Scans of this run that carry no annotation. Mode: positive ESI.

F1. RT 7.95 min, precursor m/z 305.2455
104.977;0.175
215.141;0.184
234.190;0.219
249.180;0.160
250.177;0.180
258.809;0.053
267.781;0.262
303.101;0.151
303.129;0.131
305.244;1.000

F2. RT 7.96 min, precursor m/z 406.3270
131.923;0.124
154.176;0.091
160.076;0.091
193.161;0.104
248.200;0.080
248.803;0.119
250.177;0.082
264.271;0.098
266.181;0.078
287.226;0.033
293.078;0.056
302.841;0.063
321.205;0.137
326.269;0.074
339.174;0.082
339.295;0.091
340.212;0.061
345.897;0.063
356.858;0.111
360.321;0.228
361.324;0.108
362.345;0.061
363.210;0.043
366.239;0.100
369.159;0.067
404.265;0.113
404.350;0.100
406.330;1.000

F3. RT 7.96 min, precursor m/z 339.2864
81.061;0.030
97.068;0.051
174.136;0.045
181.165;0.073
186.799;0.011
190.207;0.006
219.742;0.051
291.237;0.034
294.186;0.048
296.296;0.045
297.273;0.051
301.205;0.030
303.295;0.035
316.199;0.014
321.323;0.055
322.316;0.049
336.197;0.037
337.107;0.035
337.264;0.094
339.287;1.000

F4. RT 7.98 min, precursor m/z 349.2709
87.940;0.051
113.034;0.028
155.853;0.046
164.120;0.036
231.009;0.018
253.223;0.052
304.256;0.032
305.236;0.044
306.257;0.042
307.905;0.014
330.984;0.033
343.794;0.042
346.137;0.022
346.719;0.042
346.793;0.020
347.186;0.027
347.216;0.037
347.251;0.134
349.270;1.000

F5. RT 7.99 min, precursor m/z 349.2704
100.944;0.030
113.042;0.046
121.069;0.059
137.068;0.018
146.882;0.033
148.947;0.031
191.860;0.032
203.159;0.053
214.234;0.044
225.752;0.047
230.118;0.038
236.281;0.048
236.740;0.032
244.816;0.018
272.780;0.017
283.830;0.032
305.236;0.026
306.242;0.036
307.766;0.016
344.850;0.052
345.801;0.035
345.830;0.019
346.990;0.015
347.171;0.044
347.256;0.117
347.290;0.040
349.270;1.000

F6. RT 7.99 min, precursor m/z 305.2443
83.107;0.023
134.095;0.219
303.118;0.082
303.195;0.164
305.245;1.000

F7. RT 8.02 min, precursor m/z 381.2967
153.024;0.103
158.957;0.048
184.976;0.050
205.897;0.080
208.220;0.091
209.114;0.066
234.992;0.127
249.104;0.074
267.777;0.074
268.126;0.078
274.255;0.062
293.163;0.062
296.742;0.046
296.834;0.020
301.893;0.083
308.754;0.046
315.229;0.161
322.748;0.087
339.193;0.056
357.188;0.083
358.395;0.010
363.323;0.087
376.236;0.097
378.331;0.072
379.106;0.048
379.218;0.064
379.269;0.064
381.298;1.000

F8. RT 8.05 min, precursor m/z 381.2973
258.287;0.020
289.311;0.093
314.230;0.137
315.226;0.437
316.241;0.127
320.289;0.110
363.323;0.113
365.317;0.180
378.261;0.083
379.312;0.150
381.297;1.000

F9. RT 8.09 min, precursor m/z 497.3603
93.092;0.127
142.939;0.135
154.814;0.131
158.960;0.146
226.955;0.247
233.147;0.135
236.995;0.127
239.145;0.135
245.178;0.127
245.240;0.116
272.232;0.146
302.305;0.193
303.209;0.131
353.232;0.164
355.249;0.171
362.932;0.156
375.279;0.135
381.281;0.836
382.271;0.302
382.295;0.153
395.289;0.153
396.286;0.138
397.277;0.244
420.309;0.178
428.229;0.185
430.906;0.156
437.288;0.156
439.323;0.455
457.128;0.142
458.814;0.142
465.291;0.149
466.317;0.731
466.826;0.320
494.297;0.131
495.310;0.124
497.360;1.000

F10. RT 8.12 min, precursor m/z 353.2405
96.032;0.046
101.050;0.056
111.115;0.064
145.936;0.048
145.972;0.065
151.105;0.072
158.965;0.057
253.886;0.054
265.256;0.053
266.266;0.060
267.208;0.056
295.297;0.052
302.686;0.061
305.031;0.027
313.296;0.087
315.219;0.079
316.245;0.049
318.167;0.039
324.040;0.035
331.300;0.052
332.310;0.041
333.292;0.045
339.398;0.041
350.275;0.072
350.309;0.052
351.181;0.052
351.248;0.038
351.281;0.068
353.245;1.000

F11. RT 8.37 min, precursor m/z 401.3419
95.082;0.182
117.069;0.203
127.047;0.182
135.124;0.194
146.106;0.231
149.093;0.141
159.092;0.186
175.108;0.174
199.142;0.157
201.133;0.178
203.176;0.169
209.129;0.161
235.896;0.120
241.198;0.186
267.195;0.107
331.408;0.074
339.266;0.107
361.296;0.194
373.108;0.021
399.246;0.145
399.397;0.124
401.341;1.000

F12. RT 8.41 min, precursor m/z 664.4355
123.119;0.153
188.801;0.195
193.083;0.101
217.166;0.112
226.955;0.108
266.168;0.105
278.181;0.174
287.837;0.202
311.264;0.125
335.220;0.171
384.375;0.118
465.209;0.105
527.798;0.153
593.419;0.136
601.499;0.125
611.375;0.164
615.402;0.136
619.363;0.115
621.406;0.122
628.646;0.160
634.412;0.139
643.597;0.118
644.569;0.098
644.731;0.132
660.881;0.122
661.352;0.118
661.409;0.150
661.484;0.118
661.874;0.206
661.920;0.108
662.442;0.150
662.532;0.105
662.581;0.118
662.931;0.174
664.431;1.000

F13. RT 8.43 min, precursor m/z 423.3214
117.069;0.133
135.113;0.107
140.982;0.098
142.984;0.075
216.913;0.103
226.955;0.096
237.105;0.100
241.189;0.075
243.948;0.077
269.225;0.070
272.859;0.096
273.102;0.079
288.145;0.058
324.079;0.079
329.241;0.103
341.142;0.077
341.201;0.215
342.205;0.093
344.196;0.065
361.217;0.077
362.341;0.091
367.699;0.093
375.167;0.135
385.234;0.107
390.195;0.075
400.213;0.072
421.235;0.135
421.299;0.135
421.512;0.089
423.323;1.000

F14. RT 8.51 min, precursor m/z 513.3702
112.968;0.378
117.094;0.462
123.041;0.538
133.078;0.344
162.908;0.445
173.155;0.403
175.127;0.344
175.146;0.454
176.092;0.496
177.119;0.496
185.134;0.891
186.136;0.370
214.154;0.437
243.168;0.479
257.191;0.378
257.245;0.462
272.192;0.353
330.250;0.386
331.198;0.370
347.278;0.336
362.940;0.471
387.272;0.571
427.313;0.622
427.351;0.353
446.306;0.395
485.346;0.462
487.325;0.487
504.355;0.597
510.340;0.353
510.381;0.437
510.855;1.000
511.411;0.361
511.600;0.597

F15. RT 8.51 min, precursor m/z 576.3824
167.796;0.070
210.123;0.134
219.097;0.109
265.256;0.156
306.897;0.084
342.363;0.167
355.257;0.078
377.213;0.125
411.742;0.064
439.174;0.084
439.258;0.125
440.247;0.148
471.368;0.086
507.368;0.078
508.364;0.092
552.019;0.128
552.319;0.114
556.485;0.089
557.988;0.089
558.952;0.059
565.896;0.159
572.858;0.089
573.395;0.067
573.887;0.072
574.403;0.086
574.424;0.148
576.382;1.000

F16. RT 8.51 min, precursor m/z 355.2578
101.040;0.155
133.101;0.167
226.194;0.135
289.944;0.078
296.282;0.073
313.289;0.180
331.313;0.245
332.307;0.171
333.284;0.163
353.253;0.098
355.261;1.000

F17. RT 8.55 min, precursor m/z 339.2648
128.111;0.264
191.176;0.031
194.927;0.164
209.244;0.101
226.931;0.264
278.215;0.164
299.085;0.094
301.713;0.189
303.306;0.251
317.333;0.094
321.323;0.233
326.287;0.031
336.296;0.120
337.140;0.208
339.267;1.000

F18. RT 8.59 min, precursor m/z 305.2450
108.072;0.189
128.839;0.157
160.996;0.185
165.899;0.165
235.126;0.185
249.151;0.165
263.127;0.020
264.032;0.125
303.077;0.104
303.167;0.104
303.191;0.169
303.246;0.149
305.241;1.000

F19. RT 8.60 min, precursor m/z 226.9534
90.979;0.489
151.146;0.422
158.967;1.000
176.151;0.252
177.973;0.333
225.109;0.333

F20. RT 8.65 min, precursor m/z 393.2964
113.127;0.107
121.028;0.098
131.963;0.139
145.098;0.093
149.025;1.000
149.053;0.120
150.035;0.128
151.080;0.074
167.032;0.298
226.956;0.090
262.912;0.093
279.162;0.227
281.185;0.046
325.160;0.142
327.223;0.093
331.156;0.076
352.900;0.085
363.234;0.115
390.342;0.066
391.200;0.066
391.267;0.126
393.298;0.625

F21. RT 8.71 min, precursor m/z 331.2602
177.127;0.156
204.188;0.195
220.904;0.176
255.013;0.229
283.210;0.254
293.252;0.176
329.206;0.215
329.253;0.195
331.261;1.000

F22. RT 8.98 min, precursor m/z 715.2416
126.877;0.212
142.940;0.261
164.920;1.000
166.922;0.246
230.925;0.163
232.908;0.552
234.898;0.350
300.897;0.769
302.893;0.192
362.930;0.177
369.332;0.167
430.907;0.192
435.231;0.172
514.952;0.192
579.287;0.236
582.903;0.163
597.398;0.222
646.564;0.241
647.269;0.705
649.270;0.330
679.468;0.296
682.002;0.182
684.457;0.167
684.619;0.207
685.452;0.222
688.765;0.182
692.113;0.222
711.536;0.172
711.637;0.172
713.168;0.167
713.472;0.192
713.516;0.192

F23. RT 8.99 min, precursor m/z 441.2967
156.949;0.220
229.214;0.188
247.202;0.267
268.319;0.141
315.143;0.199
373.205;0.136
380.997;0.173
391.358;0.157
415.703;0.131
417.674;0.199
438.255;0.215
438.519;0.309
438.768;0.152
439.485;0.236
439.523;0.230
441.297;1.000

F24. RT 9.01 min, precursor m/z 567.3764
158.963;0.309
164.922;0.130
173.147;0.122
179.138;0.159
226.955;0.626
289.231;0.106
294.938;0.163
299.189;0.122
321.171;0.207
326.133;0.171
362.925;0.524
363.928;0.118
369.251;0.102
430.915;0.817
431.921;0.297
432.892;0.106
432.925;0.150
435.177;0.114
498.923;0.146
512.268;0.150
518.504;0.183
527.260;0.098
533.815;0.187
543.391;0.098
563.887;0.183
564.358;0.480
564.871;0.114
565.353;0.142
565.448;0.171
565.589;0.134
567.380;1.000

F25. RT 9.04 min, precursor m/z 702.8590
90.980;0.217
158.960;0.265
164.919;0.190
172.114;0.259
179.071;0.228
226.953;0.762
242.921;0.228
294.943;0.217
298.913;0.185
300.898;0.185
362.929;0.582
364.938;0.175
430.468;0.190
430.911;1.000
431.904;0.407
465.373;0.180
478.395;0.217
498.899;0.222
566.892;0.365
567.883;0.175
571.174;0.175
583.448;0.196
633.441;0.180
634.881;0.185
634.925;0.228
645.586;0.238
649.892;0.233
670.449;0.175
678.450;0.190
679.420;0.238
684.445;0.206
690.248;0.296
700.436;0.259
700.651;0.312
700.935;0.201
701.093;0.185

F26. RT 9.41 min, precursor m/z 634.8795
75.037;0.139
101.094;0.105
158.961;0.380
219.887;0.098
226.952;0.210
243.174;0.124
301.215;0.124
329.234;0.120
358.389;0.088
362.922;1.000
363.084;0.098
363.926;0.090
404.480;0.095
429.278;0.095
430.916;0.734
432.907;0.107
498.903;0.283
565.313;0.098
569.338;0.110
594.033;0.120
600.888;0.110
604.357;0.124
631.437;0.090
631.517;0.107
631.862;0.112
632.402;0.115
632.493;0.122
632.560;0.132
632.923;0.117
633.364;0.088

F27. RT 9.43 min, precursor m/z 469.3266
129.985;0.114
175.040;0.017
182.880;0.014
226.949;0.097
341.719;0.054
401.178;0.103
422.351;0.149
465.793;0.071
466.352;0.174
466.519;0.046
466.554;0.071
467.309;0.109
467.358;0.086
469.329;1.000

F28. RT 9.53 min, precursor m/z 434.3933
184.889;0.416
226.947;0.832
226.967;0.386
227.958;0.456
228.964;0.465
231.018;0.436
240.053;0.297
320.864;0.366
426.352;0.426
431.340;0.733
432.241;0.267
432.365;0.446
432.394;0.287
434.397;1.000

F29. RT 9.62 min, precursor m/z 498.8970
145.072;0.056
163.109;0.099
226.875;0.059
226.952;1.000
227.940;0.054
228.963;0.061
294.937;0.091
362.930;0.463
363.926;0.045
364.931;0.084
371.292;0.072
402.851;0.045
410.940;0.043
428.303;0.065
429.280;0.056
429.338;0.059
430.345;0.065
430.919;0.100
431.328;0.056
431.928;0.048
457.030;0.053
461.308;0.053
481.377;0.051
495.829;0.049
497.302;0.061
497.359;0.073

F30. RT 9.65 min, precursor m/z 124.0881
103.958;0.375
121.980;0.417
122.095;1.000

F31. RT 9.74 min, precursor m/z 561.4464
87.123;0.093
89.013;0.056
212.032;0.110
281.290;0.131
281.698;0.065
281.828;0.035
282.281;0.119
283.173;0.061
283.286;0.147
284.273;0.072
293.129;0.084
309.314;0.068
354.889;0.105
355.187;0.082
362.914;0.061
420.892;0.131
422.863;0.112
423.170;0.105
523.227;0.084
544.843;0.098
555.871;0.033
556.857;0.056
556.927;0.035
558.464;0.056
558.526;0.084
559.297;0.091
559.386;0.145
559.518;0.115
559.923;0.070
561.453;1.000

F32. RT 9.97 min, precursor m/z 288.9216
220.935;1.000
221.947;0.216
243.886;0.147

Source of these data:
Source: Homo sapiens
MS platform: maXis
Preparation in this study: Skin swabs extracted in 50% ethanol, analysed by LC-MS/MS on a Bruker maXis qTOF.
This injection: time: day 10; material: facial skin swab
Project: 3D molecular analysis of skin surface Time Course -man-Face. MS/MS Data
